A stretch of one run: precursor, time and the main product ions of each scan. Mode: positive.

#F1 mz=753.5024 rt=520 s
753.499 / 100 | 751.511 / 5 | 750.495 / 2 |
507.291 / 2 | 489.352 / 5 | 463.253 / 3 |
445.322 / 11 | 445.236 / 2 | 401.291 / 7 |
367.116 / 8 | 357.269 / 2 | 339.257 / 3 |
337.105 / 3 | 323.092 / 6

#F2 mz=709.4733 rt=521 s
709.472 / 100 | 707.928 / 3 | 707.492 / 10 |
707.407 / 8 | 706.494 / 2 | 706.442 / 3 |
463.248 / 2 | 445.324 / 7 | 402.301 / 4 |
401.294 / 16 | 367.122 / 3 | 366.147 / 9 |
365.142 / 46 | 357.262 / 2 | 339.258 / 2 |
337.106 / 4 | 323.094 / 12 | 279.062 / 3 |
137.106 / 3 | 117.093 / 3

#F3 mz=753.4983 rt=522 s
753.498 / 100 | 751.513 / 6 | 751.445 / 3 |
507.268 / 2 | 489.345 / 4 | 463.251 / 2 |
446.321 / 3 | 445.321 / 8 | 441.306 / 2 |
402.295 / 2 | 401.292 / 10 | 383.278 / 3 |
367.117 / 5 | 357.272 / 2 | 323.091 / 7 |
134.090 / 2

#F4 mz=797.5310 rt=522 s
797.526 / 100 | 795.985 / 1 | 795.567 / 4 |
795.463 / 2 | 551.307 / 2 | 507.279 / 2 |
489.337 / 2 | 483.388 / 1 | 481.370 / 2 |
471.340 / 2 | 463.252 / 2 | 446.327 / 2 |
445.315 / 5 | 402.291 / 2 | 401.293 / 5 |
367.115 / 5 | 357.272 / 2 | 337.109 / 3 |
323.094 / 4 | 184.076 / 9

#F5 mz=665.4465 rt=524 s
665.448 / 100 | 663.901 / 11 | 663.477 / 13 |
663.396 / 15 | 662.504 / 5 | 525.291 / 3 |
445.324 / 3 | 437.233 / 4 | 402.289 / 3 |
401.296 / 17 | 365.141 / 7 | 357.265 / 8 |
339.255 / 3 | 323.094 / 9 | 279.059 / 5 |
136.065 / 4

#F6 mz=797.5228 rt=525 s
797.526 / 100 | 795.557 / 5 | 794.548 / 2 |
780.556 / 2 | 489.344 / 6 | 484.393 / 1 |
446.320 / 2 | 445.321 / 6 | 411.143 / 3 |
402.303 / 2 | 401.286 / 2 | 367.117 / 5 |
357.261 / 2 | 337.108 / 3 | 323.087 / 4 |
279.062 / 2 | 184.077 / 12

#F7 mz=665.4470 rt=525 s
665.446 / 100 | 663.901 / 5 | 663.471 / 16 |
663.396 / 12 | 563.385 / 2 | 447.300 / 4 |
445.323 / 2 | 437.231 / 6 | 402.291 / 4 |
401.294 / 10 | 365.142 / 6 | 357.267 / 10 |
339.257 / 2 | 323.089 / 8 | 313.234 / 4 |
279.062 / 3 | 136.063 / 4

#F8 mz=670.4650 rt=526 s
670.465 / 100 | 668.525 / 3 | 668.457 / 2 |
668.405 / 2 | 667.519 / 6 | 667.455 / 6 |
563.390 / 1 | 365.140 / 1 | 325.203 / 2 |
157.104 / 1 | 117.096 / 1 | 109.103 / 1

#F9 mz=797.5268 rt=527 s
797.527 / 100 | 795.562 / 6 | 795.458 / 2 |
489.349 / 4 | 467.319 / 2 | 445.324 / 6 |
402.307 / 2 | 401.294 / 7 | 367.118 / 4 |
337.112 / 5 | 323.088 / 5 | 184.074 / 6

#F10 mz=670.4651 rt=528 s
670.464 / 100 | 668.521 / 1 | 668.409 / 2 |
667.523 / 4 | 667.452 / 5 | 667.414 / 4 |
666.448 / 1 | 564.364 / 1 | 561.257 / 1 |
447.299 / 2 | 407.212 / 3 | 389.259 / 1 |
365.142 / 2 | 115.075 / 1

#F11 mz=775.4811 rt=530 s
775.481 / 100 | 773.544 / 6 | 773.401 / 8 |
772.533 / 3 | 338.118 / 2 | 337.105 / 5 |
273.247 / 3 | 141.163 / 3 | 133.087 / 3

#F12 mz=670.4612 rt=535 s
670.463 / 100 | 668.470 / 8 | 668.420 / 11 |
667.505 / 10 | 667.427 / 17 | 407.210 / 6 |
389.248 / 5 | 365.143 / 7 | 337.112 / 4

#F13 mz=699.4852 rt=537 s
699.483 / 100 | 697.475 / 3 | 626.374 / 2 |
337.112 / 3 | 233.180 / 2 | 175.135 / 4 |
157.108 / 3

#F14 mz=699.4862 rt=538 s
699.485 / 100 | 697.503 / 2 | 696.486 / 1 |
447.301 / 1 | 389.259 / 3 | 331.217 / 1 |
186.131 / 1 | 117.094 / 1

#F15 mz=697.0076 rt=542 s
695.499 / 57 | 695.455 / 34 | 694.467 / 100 |
693.444 / 53 | 665.598 / 36 | 622.428 / 32 |
563.386 / 29 | 505.340 / 30 | 447.301 / 61 |
401.357 / 71 | 389.251 / 42 | 384.330 / 92 |
338.106 / 28 | 337.106 / 35 | 175.135 / 47 |
117.092 / 30

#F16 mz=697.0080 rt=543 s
695.463 / 8 | 694.483 / 13 | 693.481 / 11 |
665.598 / 23 | 621.414 / 6 | 563.385 / 9 |
505.350 / 10 | 401.356 / 58 | 389.253 / 8 |
385.337 / 16 | 384.330 / 100 | 367.301 / 7 |
355.297 / 6 | 337.106 / 7 | 233.178 / 6 |
175.137 / 6 | 105.071 / 7

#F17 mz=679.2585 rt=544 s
677.467 / 5 | 677.425 / 4 | 367.144 / 3 |
366.144 / 26 | 365.140 / 100 | 338.110 / 11 |
337.109 / 58 | 175.133 / 3 | 157.121 / 2 |
137.110 / 2 | 117.091 / 2 | 115.078 / 3 |
87.047 / 2

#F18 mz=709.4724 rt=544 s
709.472 / 100 | 707.494 / 10 | 706.465 / 6 |
621.425 / 2 | 563.385 / 3 | 463.246 / 4 |
446.322 / 3 | 445.309 / 3 | 437.226 / 5 |
401.290 / 13 | 393.207 / 2 | 383.277 / 2 |
366.143 / 14 | 365.140 / 81 | 357.267 / 11 |
339.255 / 3 | 337.106 / 7 | 331.210 / 2 |
323.090 / 9 | 313.239 / 2 | 295.228 / 3 |
279.059 / 4 | 175.136 / 3 | 166.131 / 3 |
157.127 / 2 | 117.096 / 3 | 115.078 / 2 |
108.087 / 6

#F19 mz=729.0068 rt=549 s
729.007 / 100 | 727.492 / 2 | 727.415 / 1 |
726.847 / 2 | 726.502 / 11 | 726.442 / 2 |
726.164 / 9 | 725.837 / 13 | 725.565 / 2 |
725.498 / 11 | 505.351 / 1 | 447.302 / 3 |
365.141 / 2 | 215.149 / 2 | 117.093 / 2

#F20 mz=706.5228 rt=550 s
704.649 / 6 | 704.553 / 8 | 703.640 / 5 |
703.535 / 8 | 703.466 / 13 | 702.943 / 4 |
401.289 / 8 | 385.336 / 5 | 367.142 / 6 |
366.137 / 9 | 365.140 / 100 | 357.262 / 6 |
337.111 / 3 | 323.092 / 11 | 279.060 / 3 |
233.178 / 9 | 175.132 / 18 | 166.130 / 7 |
157.125 / 9 | 137.103 / 5 | 117.092 / 27 |
115.075 / 7 | 108.088 / 19 | 99.081 / 5

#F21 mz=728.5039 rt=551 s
728.504 / 100 | 726.837 / 1 | 726.509 / 3 |
726.170 / 7 | 725.840 / 7 | 725.500 / 9 |
724.971 / 2 | 679.457 / 1 | 563.379 / 2 |
505.339 / 2 | 447.286 / 1 | 389.249 / 1 |
371.244 / 1 | 331.215 / 1 | 313.203 / 1 |
186.124 / 1 | 175.131 / 1 | 117.094 / 1

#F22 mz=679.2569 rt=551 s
677.443 / 3 | 646.637 / 2 | 645.633 / 8 |
381.388 / 10 | 367.148 / 3 | 366.143 / 19 |
365.140 / 100 | 338.109 / 8 | 337.108 / 48

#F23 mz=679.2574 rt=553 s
677.446 / 3 | 645.640 / 6 | 381.388 / 7 |
367.146 / 2 | 366.144 / 24 | 365.139 / 100 |
338.113 / 10 | 337.109 / 54

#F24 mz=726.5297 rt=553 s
724.987 / 27 | 724.606 / 13 | 724.486 / 100 |
724.414 / 25 | 723.611 / 15 | 723.486 / 99 |
723.412 / 33 | 679.479 / 11 | 671.370 / 12 |
621.429 / 16 | 563.377 / 23 | 505.344 / 22 |
496.337 / 11 | 447.295 / 19 | 429.288 / 11 |
389.256 / 27 | 338.114 / 12 | 337.105 / 61 |
323.091 / 18 | 233.178 / 10 | 186.129 / 16 |
175.135 / 22 | 157.104 / 17 | 117.090 / 14

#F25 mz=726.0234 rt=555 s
724.480 / 48 | 724.389 / 11 | 723.628 / 8 |
723.587 / 8 | 723.484 / 100 | 723.399 / 27 |
722.509 / 9 | 563.372 / 9 | 505.339 / 16 |
447.293 / 22 | 445.290 / 8 | 389.257 / 14 |
338.115 / 10 | 337.108 / 52 | 313.205 / 14 |
279.061 / 9 | 233.177 / 10 | 175.136 / 20 |
117.095 / 14 | 81.031 / 9

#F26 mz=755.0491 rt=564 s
753.495 / 100 | 737.526 / 11 | 679.467 / 18 |
622.425 / 12 | 621.428 / 28 | 563.384 / 31 |
505.342 / 32 | 448.293 / 11 | 447.298 / 17 |
401.294 / 11 | 389.253 / 24 | 367.114 / 10 |
337.108 / 21 | 331.217 / 14 | 313.202 / 12 |
186.124 / 24 | 175.133 / 30 | 157.123 / 10 |
117.092 / 19 | 115.075 / 10

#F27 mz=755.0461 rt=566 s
753.501 / 100 | 751.527 / 15 | 737.491 / 16 |
679.459 / 19 | 621.426 / 28 | 564.383 / 20 |
505.339 / 19 | 447.299 / 20 | 445.300 / 15 |
445.231 / 18 | 401.293 / 19 | 389.256 / 28 |
371.247 / 14 | 337.105 / 15 | 186.124 / 28 |
157.125 / 16 | 117.092 / 43 | 115.077 / 19

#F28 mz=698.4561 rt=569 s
698.459 / 100 | 675.961 / 7 | 675.454 / 11 |
401.357 / 11 | 384.326 / 12 | 337.104 / 6

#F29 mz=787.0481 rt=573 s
787.046 / 100 | 785.541 / 3 | 505.353 / 3 |
447.292 / 2 | 389.257 / 2 | 337.107 / 2 |
175.136 / 2 | 117.093 / 5

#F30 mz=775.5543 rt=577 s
738.512 / 14 | 737.511 / 53 | 735.489 / 12 |
681.474 / 14 | 680.473 / 19 | 679.463 / 53 |
677.449 / 11 | 622.427 / 15 | 621.424 / 61 |
619.407 / 24 | 564.383 / 23 | 563.380 / 81 |
561.365 / 13 | 506.339 / 24 | 505.342 / 87 |
504.333 / 12 | 503.327 / 25 | 448.301 / 26 |
447.296 / 76 | 445.281 / 30 | 390.260 / 14 |
389.256 / 87 | 387.235 / 14 | 371.241 / 17 |
331.214 / 38 | 313.203 / 31 | 291.220 / 11 |
233.178 / 34 | 186.125 / 37 | 175.135 / 67 |
157.121 / 19 | 157.104 / 23 | 117.092 / 100 |
115.077 / 31 | 99.083 / 12 | 87.046 / 11

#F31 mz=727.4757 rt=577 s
727.477 / 100 | 725.835 / 38 | 725.777 / 6 |
725.502 / 31 | 704.978 / 7 | 704.470 / 6 |
313.205 / 5 | 233.176 / 9 | 117.092 / 9 |
108.087 / 10

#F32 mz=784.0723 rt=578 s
737.512 / 44 | 725.503 / 55 | 621.419 / 89 |
563.388 / 78 | 505.340 / 100 | 503.327 / 44 |
448.301 / 62 | 447.293 / 93 | 389.266 / 53 |
337.109 / 65 | 233.172 / 54 | 186.127 / 81 |
175.135 / 86 | 157.125 / 87 | 157.102 / 47 |
117.094 / 88 | 115.079 / 41 | 108.088 / 48

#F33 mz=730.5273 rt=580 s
728.993 / 18 | 728.478 / 39 | 727.980 / 73 |
727.478 / 100 | 704.971 / 7 | 704.467 / 5 |
679.477 / 5 | 505.344 / 7 | 389.256 / 6 |
337.115 / 6 | 291.214 / 6 | 233.178 / 12 |
175.137 / 9 | 166.127 / 7 | 117.089 / 9 |
115.077 / 11 | 108.089 / 20

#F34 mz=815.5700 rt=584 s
815.569 / 100 | 727.992 / 2 | 679.467 / 2 |
621.427 / 2 | 505.345 / 2 | 467.315 / 2 |
337.107 / 3 | 273.185 / 2 | 186.124 / 2

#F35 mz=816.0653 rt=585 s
816.067 / 100 | 814.555 / 4 | 737.528 / 1 |
679.478 / 1 | 622.425 / 2 | 621.425 / 3 |
505.336 / 2 | 447.310 / 3 | 447.281 / 1 |
409.274 / 1 | 389.254 / 3 | 337.103 / 3 |
215.146 / 2 | 175.110 / 2 | 117.091 / 1

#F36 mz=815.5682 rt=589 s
815.566 / 100 | 814.064 / 1 | 796.555 / 1 |
737.510 / 1 | 680.465 / 1 | 679.460 / 2 |
621.432 / 1 | 563.372 / 1 | 505.340 / 2 |
447.299 / 1 | 390.252 / 1 | 389.258 / 1 |
337.106 / 1 | 291.221 / 1 | 186.127 / 1 |
175.132 / 1 | 157.107 / 1 | 117.092 / 2 |
99.083 / 1

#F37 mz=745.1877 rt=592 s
745.185 / 100 | 664.044 / 6 | 467.305 / 6 |
447.303 / 6 | 157.110 / 7

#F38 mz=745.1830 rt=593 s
745.185 / 100 | 664.041 / 6 | 438.292 / 7

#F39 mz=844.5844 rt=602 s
844.586 / 100 | 738.516 / 2 | 679.465 / 2 |
621.425 / 3 | 505.333 / 3 | 447.301 / 3 |
337.107 / 3 | 175.134 / 2 | 117.094 / 3

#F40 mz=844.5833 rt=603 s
844.585 / 100 | 563.388 / 2 | 447.296 / 3 |
337.107 / 3

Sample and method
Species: Homo sapiens
Instrument: maXis
Preparation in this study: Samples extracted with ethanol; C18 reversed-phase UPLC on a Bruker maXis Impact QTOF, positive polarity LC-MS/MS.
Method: C18 RP-UPLC maXis Impact positive mode
Clinical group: healthy late preterm infant
Material: skin swab
MassIVE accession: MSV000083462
